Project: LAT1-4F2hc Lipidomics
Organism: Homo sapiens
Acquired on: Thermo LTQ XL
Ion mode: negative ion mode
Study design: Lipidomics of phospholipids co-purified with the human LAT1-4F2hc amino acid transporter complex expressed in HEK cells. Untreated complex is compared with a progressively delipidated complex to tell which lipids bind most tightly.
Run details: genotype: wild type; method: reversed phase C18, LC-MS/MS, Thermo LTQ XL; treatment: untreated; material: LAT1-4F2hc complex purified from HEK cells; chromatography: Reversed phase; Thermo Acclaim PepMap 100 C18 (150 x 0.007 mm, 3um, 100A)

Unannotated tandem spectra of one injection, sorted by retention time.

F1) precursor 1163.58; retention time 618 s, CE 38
803.46 4
821.48 24
839.51 17
983.53 100
984.54 8
1001.49 61
1002.61 5

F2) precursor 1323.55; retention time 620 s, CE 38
1050.64 5
1051.58 11
1095.57 8
1121.38 70
1163.58 100
1207.51 5
1211.25 76
1228.88 10
1229.60 70
1263.46 80
1265.55 7

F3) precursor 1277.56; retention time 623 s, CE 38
934.47 24
935.30 5
951.67 6
952.81 9
953.70 5
1095.69 12
1096.59 35
1097.69 26
1114.76 29
1115.72 4
1163.50 100
1209.59 16
1239.48 12
1241.65 6
1256.52 4

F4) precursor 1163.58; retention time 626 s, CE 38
803.47 5
821.46 25
839.47 17
983.51 100
984.53 8
1001.51 61
1002.62 6

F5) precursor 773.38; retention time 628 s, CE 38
735.45 4
737.39 100

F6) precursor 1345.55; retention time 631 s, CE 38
1142.77 24
1163.92 16
1164.76 12
1201.69 12
1221.48 61
1222.51 94
1225.63 25
1227.63 15
1285.57 16
1286.92 12
1303.61 12
1306.85 41
1307.55 20
1308.75 100
1309.75 49
1322.15 14
1325.27 14
1326.62 14
1329.05 20
1330.63 35
1331.38 26
1333.03 11

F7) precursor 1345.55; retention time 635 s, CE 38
1021.36 23
1182.85 12
1185.75 20
1187.69 11
1220.98 28
1221.65 84
1222.65 100
1223.73 11
1225.49 10
1227.67 23
1276.38 10
1277.73 11
1285.27 13
1287.47 13
1299.47 20
1307.47 34
1308.69 52
1309.75 18
1323.14 20
1324.37 72
1330.30 53
1333.25 27

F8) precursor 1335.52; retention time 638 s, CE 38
993.67 32
1155.07 46
1155.96 18
1172.77 15
1173.62 35
1178.33 15
1213.37 23
1214.85 31
1215.63 16
1219.24 21
1221.73 15
1241.59 29
1266.75 49
1267.69 64
1272.09 19
1277.22 31
1297.50 46
1298.66 35
1299.54 100
1301.02 27
1303.63 14
1317.25 27

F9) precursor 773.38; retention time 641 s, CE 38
735.44 5
737.37 100

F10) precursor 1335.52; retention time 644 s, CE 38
993.72 26
1011.72 41
1154.48 27
1155.71 63
1164.59 40
1165.66 22
1173.63 86
1187.76 25
1240.78 21
1267.08 100
1276.51 31
1277.66 25
1296.28 50
1297.43 43
1299.82 68
1305.74 31

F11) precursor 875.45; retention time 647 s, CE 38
839.48 100

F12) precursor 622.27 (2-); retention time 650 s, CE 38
240.95 7
295.39 6
305.24 14
315.22 11
487.06 7
518.75 10
554.65 12
576.74 9
577.59 6
583.37 6
585.56 8
586.42 8
591.47 6
599.90 7
603.19 7
604.31 8
612.60 100
613.53 24
811.39 6
829.53 6
909.55 8
1209.71 6

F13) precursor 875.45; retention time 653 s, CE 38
839.46 100

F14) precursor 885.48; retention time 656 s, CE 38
839.47 100

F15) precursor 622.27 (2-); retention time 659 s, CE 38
241.02 7
295.20 9
315.17 14
483.50 7
501.22 8
518.19 8
527.41 8
554.78 8
564.42 8
576.49 7
577.34 8
578.78 10
583.25 7
585.57 13
586.60 7
599.94 12
600.93 9
603.36 18
604.16 14
612.57 100
613.59 22
829.48 7

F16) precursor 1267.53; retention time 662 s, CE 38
767.68 5
791.59 4
925.78 13
939.10 10
943.58 18
965.48 20
983.46 19
997.77 6
1054.47 4
1087.56 100
1105.11 26
1105.77 28
1145.55 67
1207.54 35
1208.70 24
1209.52 45
1220.79 8
1229.01 6
1231.48 13
1249.66 10

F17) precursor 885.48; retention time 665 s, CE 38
839.50 100

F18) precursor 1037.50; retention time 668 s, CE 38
1001.50 100

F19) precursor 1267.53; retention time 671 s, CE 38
803.69 17
821.13 9
925.36 13
941.53 7
943.64 9
949.58 10
965.57 14
983.30 13
1000.55 11
1053.55 6
1086.52 24
1087.50 100
1105.03 20
1105.75 39
1145.54 84
1146.15 5
1207.49 83
1208.61 36
1209.67 36
1230.66 9
1231.73 11
1249.45 5

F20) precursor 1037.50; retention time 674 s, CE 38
1001.50 100

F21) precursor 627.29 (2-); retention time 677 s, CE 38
481.07 29
490.70 99
500.72 35
558.70 100
567.30 20
580.91 32
582.41 21
583.52 70
589.43 18
590.65 33
591.60 26
596.94 39
597.61 48
599.80 22
606.10 31
607.06 77
609.54 29
610.70 20
612.23 49
617.61 24
1163.29 41
1163.91 40

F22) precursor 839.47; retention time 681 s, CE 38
323.16 4
623.50 4
659.43 4
677.41 100

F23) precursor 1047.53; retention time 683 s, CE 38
1001.50 100

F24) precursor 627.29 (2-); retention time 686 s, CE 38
481.07 38
490.71 63
500.96 47
529.31 17
558.66 100
559.72 15
569.55 14
579.64 15
583.39 26
585.52 15
589.46 25
590.59 18
591.39 51
597.48 20
605.10 30
607.25 32
608.25 25
609.31 43
611.90 32
617.57 16
1163.55 78
1173.74 21

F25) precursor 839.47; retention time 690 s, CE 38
323.15 6
623.54 4
659.43 5
677.38 100

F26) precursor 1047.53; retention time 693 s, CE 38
1001.51 100

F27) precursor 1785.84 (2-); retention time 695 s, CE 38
621.22 51
1163.99 54
1170.89 62
1606.69 72
1629.56 73
1643.73 52
1733.03 53
1736.00 55
1739.03 100
1739.71 62
1750.16 68
1758.61 46
1768.96 55
1770.30 76

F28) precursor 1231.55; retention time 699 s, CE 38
1163.55 69
1185.49 100
1192.59 4

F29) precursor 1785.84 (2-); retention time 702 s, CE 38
619.56 32
621.35 50
918.40 46
928.88 41
1163.46 100
1196.71 66
1201.78 27
1243.56 69
1244.84 44
1597.87 39
1601.84 42
1607.26 73
1676.60 39
1698.87 49
1699.88 37
1709.56 64
1749.83 100
1764.96 34
1768.01 79
1768.98 43

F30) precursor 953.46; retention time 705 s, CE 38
906.68 10
907.31 100

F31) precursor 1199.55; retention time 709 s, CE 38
1163.55 100

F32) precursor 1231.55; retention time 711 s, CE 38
1163.57 68
1185.51 100
1192.61 5

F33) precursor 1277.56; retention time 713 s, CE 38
916.55 8
917.68 7
934.15 12
934.89 18
935.72 4
951.74 5
952.64 15
953.68 8
1095.83 27
1096.59 100
1097.54 44
1113.35 8
1114.52 66
1115.70 37
1163.56 65
1208.31 7
1209.56 17
1239.15 5
1241.52 5

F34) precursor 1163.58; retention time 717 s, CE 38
803.44 5
821.46 25
839.48 16
983.52 100
984.52 10
1001.52 62
1002.56 7

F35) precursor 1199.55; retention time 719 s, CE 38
1163.57 100

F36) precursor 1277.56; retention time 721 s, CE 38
934.41 23
935.60 8
952.52 21
953.48 5
1049.59 4
1095.31 12
1096.55 100
1097.55 34
1113.70 13
1114.67 44
1115.65 26
1163.25 17
1163.87 32
1208.64 10
1219.33 6

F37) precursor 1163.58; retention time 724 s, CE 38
803.43 4
821.47 25
839.49 17
983.52 100
984.54 11
1001.51 61
1002.55 7

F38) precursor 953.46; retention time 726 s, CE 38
907.27 100

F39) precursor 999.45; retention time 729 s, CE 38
839.43 20
905.42 54
922.87 20
923.50 100
930.56 17
931.52 14
938.93 24
939.65 34
952.39 37
953.47 22
954.65 8
955.43 9
960.54 9
961.74 30
962.61 35
963.66 8
968.92 8
976.69 12
977.49 9
980.38 24
981.32 15
989.36 13

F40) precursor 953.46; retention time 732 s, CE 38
906.67 10
907.30 100

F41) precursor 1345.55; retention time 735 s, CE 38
708.51 13
1021.14 15
1164.03 22
1165.26 13
1171.58 13
1183.49 20
1209.38 33
1221.52 64
1222.56 100
1227.63 29
1229.53 43
1240.77 12
1276.60 12
1285.49 20
1287.24 60
1300.10 14
1307.54 47
1308.42 21
1309.78 40
1315.50 13
1322.26 17
1331.01 19

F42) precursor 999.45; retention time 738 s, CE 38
839.57 12
840.49 8
905.41 40
923.37 100
930.58 27
931.38 24
939.35 56
952.42 47
953.50 20
954.50 11
955.58 9
960.70 9
961.69 22
962.56 42
963.68 14
968.68 9
976.25 7
977.51 8
978.96 7
980.24 13
981.08 14
981.77 9

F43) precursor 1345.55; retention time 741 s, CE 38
815.30 18
1021.54 16
1163.71 24
1165.65 41
1221.47 40
1222.46 49
1225.54 28
1226.43 15
1227.58 44
1229.65 28
1249.41 21
1267.82 19
1276.97 15
1284.16 14
1285.32 36
1287.58 77
1307.30 77
1308.35 100
1309.37 74
1310.11 22
1315.81 20
1330.22 15

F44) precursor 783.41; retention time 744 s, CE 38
737.42 100

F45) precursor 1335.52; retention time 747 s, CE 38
957.37 12
997.10 11
1155.15 13
1155.75 90
1163.90 13
1165.65 15
1173.18 57
1173.98 28
1198.22 11
1208.98 14
1213.70 30
1214.79 32
1219.62 13
1266.21 13
1267.31 100
1275.60 37
1276.60 15
1277.66 91
1291.05 14
1296.65 14
1297.85 33
1299.94 30

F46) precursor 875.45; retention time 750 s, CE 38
839.48 100

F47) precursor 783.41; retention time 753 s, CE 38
737.49 100

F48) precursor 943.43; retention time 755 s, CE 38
875.39 5
897.37 100

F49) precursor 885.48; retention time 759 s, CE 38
839.47 100

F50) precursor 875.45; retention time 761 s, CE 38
839.48 100

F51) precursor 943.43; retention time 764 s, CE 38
897.35 100

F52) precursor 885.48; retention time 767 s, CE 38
839.47 100

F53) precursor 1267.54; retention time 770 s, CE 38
803.60 6
925.69 10
943.38 8
965.53 25
983.56 15
1085.61 9
1086.50 24
1087.54 87
1104.62 23
1105.63 59
1145.66 100
1147.62 9
1206.55 32
1207.61 88
1208.63 51
1209.64 38
1228.79 6
1229.70 24
1231.67 10
1245.95 8
1249.49 7
1250.35 7

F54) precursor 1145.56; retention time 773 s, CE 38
785.41 6
803.46 24
821.47 18
965.48 100
966.44 4
983.51 59

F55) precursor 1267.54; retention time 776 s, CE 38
925.46 21
965.47 31
983.52 20
1012.06 9
1085.51 14
1086.59 47
1087.50 87
1104.46 22
1105.49 78
1145.50 100
1147.59 15
1206.51 18
1207.55 91
1208.74 42
1209.55 42
1223.54 10
1228.65 13
1229.58 54
1230.63 10
1231.58 19
1249.99 13
1251.31 9

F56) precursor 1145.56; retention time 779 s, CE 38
785.45 6
803.46 23
821.44 17
965.49 100
966.49 5
983.52 59

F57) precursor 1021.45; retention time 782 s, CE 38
839.48 10
974.61 25
975.23 100

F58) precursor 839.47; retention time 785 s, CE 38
281.14 5
323.11 6
443.12 4
659.41 5
677.48 100

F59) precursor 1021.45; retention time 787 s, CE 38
839.49 9
974.55 15
975.21 100

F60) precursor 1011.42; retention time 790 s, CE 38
964.55 14
965.22 100

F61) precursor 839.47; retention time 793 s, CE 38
323.16 6
623.42 5
659.45 5
677.39 100

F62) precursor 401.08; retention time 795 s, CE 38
132.96 9
155.04 6
174.98 24
225.03 6
309.06 26
311.05 100
381.09 7

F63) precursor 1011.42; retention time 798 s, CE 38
875.37 4
964.64 18
965.25 100
